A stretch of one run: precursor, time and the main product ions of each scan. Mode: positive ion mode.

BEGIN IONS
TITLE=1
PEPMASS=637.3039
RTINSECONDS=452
163.010 9
175.016 5
197.126 7
283.847 7
291.910 7
337.023 24
338.032 5
338.921 5
345.243 6
393.084 17
394.093 8
440.716 5
525.082 6
525.172 34
526.103 6
526.168 7
527.187 8
581.168 7
581.245 36
582.242 21
582.360 5
637.298 100
END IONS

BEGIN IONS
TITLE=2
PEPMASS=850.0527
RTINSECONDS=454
216.951 26
248.923 30
287.996 16
299.915 19
319.930 38
320.915 18
355.905 15
395.939 14
411.922 15
457.697 16
474.944 20
482.783 21
523.975 14
541.968 15
543.932 14
564.937 20
606.716 20
765.931 23
807.716 19
807.876 18
807.996 100
809.033 15
END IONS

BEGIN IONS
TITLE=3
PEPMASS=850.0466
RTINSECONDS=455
177.983 24
210.855 17
256.815 28
299.928 17
339.931 24
340.913 14
373.822 24
411.939 16
460.997 18
471.840 16
563.935 42
604.514 16
635.957 15
805.540 31
807.975 77
808.006 100
808.913 16
808.980 24
809.029 17
809.989 36
823.516 17
850.052 48
END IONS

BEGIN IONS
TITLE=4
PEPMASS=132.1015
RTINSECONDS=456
86.093 37
121.962 15
132.100 100
END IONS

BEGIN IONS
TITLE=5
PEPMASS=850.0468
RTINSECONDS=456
107.967 11
212.919 13
244.834 11
283.845 12
298.914 11
299.912 10
304.027 14
308.931 13
311.099 12
344.794 10
348.965 10
363.819 15
411.937 13
422.136 11
449.961 12
457.025 11
525.237 10
655.980 15
796.992 9
807.999 100
808.994 15
850.050 35
END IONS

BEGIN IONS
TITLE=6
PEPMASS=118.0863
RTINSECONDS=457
118.081 100
118.561 8
END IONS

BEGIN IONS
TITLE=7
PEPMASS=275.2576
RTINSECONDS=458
119.014 10
183.174 4
233.130 100
235.126 25
257.207 20
258.252 16
END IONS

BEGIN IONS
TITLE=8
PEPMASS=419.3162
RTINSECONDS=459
87.045 12
161.944 14
171.106 8
181.921 11
183.031 10
203.155 13
313.199 6
318.158 8
325.149 10
374.200 11
375.228 4
380.166 8
403.226 8
417.174 10
417.264 11
419.314 100
END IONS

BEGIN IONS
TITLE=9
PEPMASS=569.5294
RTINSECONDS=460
123.114 14
129.070 6
183.096 6
249.247 7
257.227 8
263.854 6
301.144 5
301.176 8
311.297 7
314.757 9
317.247 5
325.135 5
329.121 5
373.161 7
378.309 4
531.267 4
553.375 5
553.532 5
567.233 6
567.327 5
567.370 7
569.531 100
END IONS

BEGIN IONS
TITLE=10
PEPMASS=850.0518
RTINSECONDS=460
197.083 13
229.934 16
355.076 9
387.447 10
422.128 9
430.698 11
452.929 9
489.322 9
494.358 9
543.945 9
551.383 16
583.970 7
610.382 10
675.958 21
677.964 7
737.389 9
737.597 9
765.106 10
807.994 100
808.992 19
815.333 7
850.058 23
END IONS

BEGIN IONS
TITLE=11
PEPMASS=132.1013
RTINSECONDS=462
86.096 27
132.105 100
END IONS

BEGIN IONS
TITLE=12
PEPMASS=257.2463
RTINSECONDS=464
109.092 12
179.110 15
205.176 14
235.879 11
257.243 100
END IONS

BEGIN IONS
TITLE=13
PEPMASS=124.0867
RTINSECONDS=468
105.030 10
124.085 100
END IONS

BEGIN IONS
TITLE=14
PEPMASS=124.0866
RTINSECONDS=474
115.963 13
124.087 100
END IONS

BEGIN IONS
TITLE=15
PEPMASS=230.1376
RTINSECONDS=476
148.092 16
162.981 16
182.106 16
183.104 23
184.113 5
189.117 20
200.971 12
211.044 5
212.107 11
230.136 100
END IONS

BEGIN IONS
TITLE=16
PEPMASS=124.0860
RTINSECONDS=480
123.091 9
124.084 100
124.410 2
124.461 2
END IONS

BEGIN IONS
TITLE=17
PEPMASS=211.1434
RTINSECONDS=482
193.158 10
211.144 100
END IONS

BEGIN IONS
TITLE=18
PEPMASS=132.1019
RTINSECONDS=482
86.095 31
103.956 11
121.968 11
132.104 100
END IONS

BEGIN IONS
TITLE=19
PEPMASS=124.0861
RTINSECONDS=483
123.105 7
123.967 14
124.053 5
124.088 100
END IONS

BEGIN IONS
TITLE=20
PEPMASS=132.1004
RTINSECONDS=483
86.095 100
132.099 99
END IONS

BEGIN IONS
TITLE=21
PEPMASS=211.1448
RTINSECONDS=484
86.098 100
96.921 71
183.150 68
END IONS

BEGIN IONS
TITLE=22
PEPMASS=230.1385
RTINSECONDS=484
181.096 23
203.942 16
230.138 100
END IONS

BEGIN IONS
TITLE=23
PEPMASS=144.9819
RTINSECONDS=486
86.084 8
103.930 10
103.958 6
121.942 10
121.968 97
122.099 5
131.957 16
144.980 100
END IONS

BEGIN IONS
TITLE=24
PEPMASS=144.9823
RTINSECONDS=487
103.959 14
121.933 12
121.964 100
131.963 11
144.980 76
END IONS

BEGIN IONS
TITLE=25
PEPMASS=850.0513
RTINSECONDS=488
241.934 25
275.150 31
281.841 19
292.893 17
299.920 30
315.054 23
317.939 19
363.778 16
379.187 17
391.943 19
402.694 16
404.056 20
469.276 17
564.955 18
584.993 22
675.913 27
675.986 17
676.981 25
808.015 100
809.004 43
847.611 18
850.057 34
END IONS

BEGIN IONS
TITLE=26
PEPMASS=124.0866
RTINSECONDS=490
112.051 3
124.086 100
END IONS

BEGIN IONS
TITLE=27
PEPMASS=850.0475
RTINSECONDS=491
246.922 12
249.902 11
270.965 8
298.926 9
435.361 8
437.211 14
471.954 17
491.857 12
563.028 9
583.976 9
655.948 15
675.902 10
675.971 14
676.928 10
791.134 9
807.600 8
807.927 22
807.989 100
808.944 9
808.998 21
847.868 8
850.052 35
END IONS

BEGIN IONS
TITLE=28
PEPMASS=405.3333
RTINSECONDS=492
89.063 6
95.083 2
96.919 6
137.051 7
161.071 2
238.128 4
317.244 3
349.163 2
367.310 3
401.471 1
403.226 2
403.303 2
405.331 100
END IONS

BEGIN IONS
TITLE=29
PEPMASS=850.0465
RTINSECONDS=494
188.168 4
228.960 5
232.925 6
236.961 10
246.932 4
247.934 5
266.934 4
304.924 8
319.932 13
329.970 4
339.923 5
409.942 5
413.916 6
431.943 8
545.931 6
583.974 7
656.995 6
675.986 12
808.000 100
808.996 27
811.352 4
850.048 44
END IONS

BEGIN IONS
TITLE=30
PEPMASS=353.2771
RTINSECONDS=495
99.062 100
168.180 81
191.930 89
207.063 94
292.086 69
309.300 93
313.293 94
331.300 100
351.153 94
351.321 30
END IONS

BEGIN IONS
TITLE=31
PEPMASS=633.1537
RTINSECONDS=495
184.889 12
222.999 10
223.062 17
224.071 9
226.060 8
248.989 11
270.992 14
280.863 10
281.044 11
298.142 10
300.067 10
301.059 10
302.060 10
357.056 14
373.096 47
374.097 9
377.097 9
556.769 9
575.389 11
587.624 8
596.170 11
633.155 100
END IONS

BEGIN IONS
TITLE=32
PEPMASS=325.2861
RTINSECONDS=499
95.085 37
101.052 20
123.112 30
137.102 14
201.169 19
258.806 4
267.239 36
267.276 56
284.810 13
285.210 16
285.277 100
285.854 12
286.202 16
286.871 10
303.285 31
304.281 9
323.170 5
323.358 16
END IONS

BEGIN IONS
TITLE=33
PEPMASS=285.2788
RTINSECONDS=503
100.978 26
139.067 100
200.846 47
215.143 82
240.233 66
243.123 57
266.278 49
END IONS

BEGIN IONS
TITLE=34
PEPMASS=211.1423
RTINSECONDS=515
86.094 13
98.062 13
166.065 12
183.143 19
211.140 100
END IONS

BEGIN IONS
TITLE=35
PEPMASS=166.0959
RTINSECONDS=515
124.075 19
166.096 100
END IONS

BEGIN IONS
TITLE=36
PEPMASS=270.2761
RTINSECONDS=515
211.138 10
270.279 100
END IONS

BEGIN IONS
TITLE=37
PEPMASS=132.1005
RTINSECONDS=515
86.096 21
132.100 100
END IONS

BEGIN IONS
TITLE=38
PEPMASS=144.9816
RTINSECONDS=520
103.953 16
121.943 22
121.966 76
131.958 15
144.979 100
END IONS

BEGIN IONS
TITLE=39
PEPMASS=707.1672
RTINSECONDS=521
223.069 8
225.056 9
227.032 7
282.060 7
297.073 8
300.054 7
301.054 7
302.055 8
343.014 7
355.058 9
356.070 8
357.073 11
360.027 7
371.110 10
372.091 7
372.112 7
373.101 16
431.081 7
446.131 7
447.114 12
448.115 8
707.170 100
END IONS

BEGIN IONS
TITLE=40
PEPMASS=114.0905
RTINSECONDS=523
97.068 9
114.091 100
END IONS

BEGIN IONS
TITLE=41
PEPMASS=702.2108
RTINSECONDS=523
195.055 17
222.746 18
223.060 20
227.019 14
239.104 18
265.185 17
281.053 15
283.018 18
285.004 19
299.059 24
307.169 15
355.049 15
355.077 23
359.016 23
360.018 21
371.024 31
371.099 100
429.096 30
445.120 15
447.085 23
494.925 22
641.033 16
END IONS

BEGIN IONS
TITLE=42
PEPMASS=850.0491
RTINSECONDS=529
117.093 15
169.047 15
190.898 18
223.059 13
240.104 19
245.945 21
247.934 17
248.920 14
254.816 14
267.924 13
284.819 15
308.819 15
319.935 16
354.242 16
432.074 16
638.923 15
647.281 15
675.979 18
771.696 18
807.905 15
807.998 100
850.047 56
END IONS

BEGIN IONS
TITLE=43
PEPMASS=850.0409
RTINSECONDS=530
190.903 14
212.911 11
227.923 11
243.939 12
246.893 10
247.924 20
299.932 11
328.143 11
339.949 10
352.791 9
355.069 17
371.106 15
391.927 12
436.944 14
544.966 16
583.974 10
675.996 14
676.999 10
678.491 10
808.002 100
809.004 23
809.987 10
END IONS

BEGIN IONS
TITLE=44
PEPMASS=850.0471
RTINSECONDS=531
245.944 19
256.959 13
259.057 15
261.171 14
268.081 16
272.143 16
277.927 16
309.976 14
359.017 13
359.940 14
403.033 15
438.957 17
451.977 14
463.130 13
473.892 15
543.962 28
563.971 18
619.403 14
633.572 16
807.853 15
807.999 100
809.020 36
END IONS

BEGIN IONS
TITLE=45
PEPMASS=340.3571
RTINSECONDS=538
97.100 100
109.103 98
175.044 67
322.351 18
323.241 40
338.300 28
338.337 60
END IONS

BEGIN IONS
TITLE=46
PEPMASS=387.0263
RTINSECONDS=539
98.921 35
190.885 61
190.908 100
192.897 35
218.919 60
219.060 48
220.960 45
329.057 45
344.230 41
385.229 50
385.268 41
END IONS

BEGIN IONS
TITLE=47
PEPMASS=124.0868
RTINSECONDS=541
107.053 2
124.087 100
END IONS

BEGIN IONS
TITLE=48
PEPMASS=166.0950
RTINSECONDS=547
120.073 13
148.085 12
166.094 100
END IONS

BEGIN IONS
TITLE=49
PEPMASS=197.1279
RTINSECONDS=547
91.050 6
197.129 100
END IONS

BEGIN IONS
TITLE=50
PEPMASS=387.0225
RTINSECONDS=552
96.090 70
162.912 37
190.898 63
208.923 100
284.016 48
304.291 36
309.174 48
324.741 18
384.276 54
385.125 50
385.168 65
385.252 38
385.296 40
END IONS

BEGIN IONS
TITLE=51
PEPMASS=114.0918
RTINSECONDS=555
113.970 11
114.034 11
114.059 12
114.091 100
114.128 9
END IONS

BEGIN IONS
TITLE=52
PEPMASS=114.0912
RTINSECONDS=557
98.244 3
114.090 100
END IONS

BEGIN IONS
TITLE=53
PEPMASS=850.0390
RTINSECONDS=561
117.092 10
157.121 11
297.950 13
299.055 25
300.074 13
319.905 11
319.942 12
320.875 11
345.957 14
355.066 25
357.048 11
371.079 10
371.100 19
445.120 12
447.130 12
463.145 12
543.962 11
583.974 14
655.964 18
807.990 100
809.003 17
850.040 30
END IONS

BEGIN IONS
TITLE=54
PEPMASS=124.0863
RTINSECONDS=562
95.955 1
124.086 100
END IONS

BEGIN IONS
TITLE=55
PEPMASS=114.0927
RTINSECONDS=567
97.063 5
114.089 100
END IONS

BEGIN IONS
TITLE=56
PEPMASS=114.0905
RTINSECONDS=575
103.581 3
114.091 100
END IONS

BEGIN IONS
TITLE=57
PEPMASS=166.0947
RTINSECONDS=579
96.078 7
121.085 20
124.074 13
166.096 100
END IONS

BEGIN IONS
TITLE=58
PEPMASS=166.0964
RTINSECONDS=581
124.085 23
166.096 100
END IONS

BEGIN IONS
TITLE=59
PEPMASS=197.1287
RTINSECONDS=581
141.128 10
180.105 14
197.125 100
END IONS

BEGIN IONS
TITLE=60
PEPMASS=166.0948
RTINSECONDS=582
120.082 22
124.089 82
139.119 21
166.095 100
END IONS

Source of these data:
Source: Staphylococcus epidermidis
Instrument: maXis
Study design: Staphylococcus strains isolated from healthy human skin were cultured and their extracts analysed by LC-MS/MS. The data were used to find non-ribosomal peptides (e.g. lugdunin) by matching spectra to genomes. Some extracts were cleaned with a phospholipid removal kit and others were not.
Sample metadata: medium: Tryptic Soy Broth; material: bacterial culture supernatant extract; extract: methanol; setting: healthy human skin isolate
Study: Staphylococcus healthy skin isolates
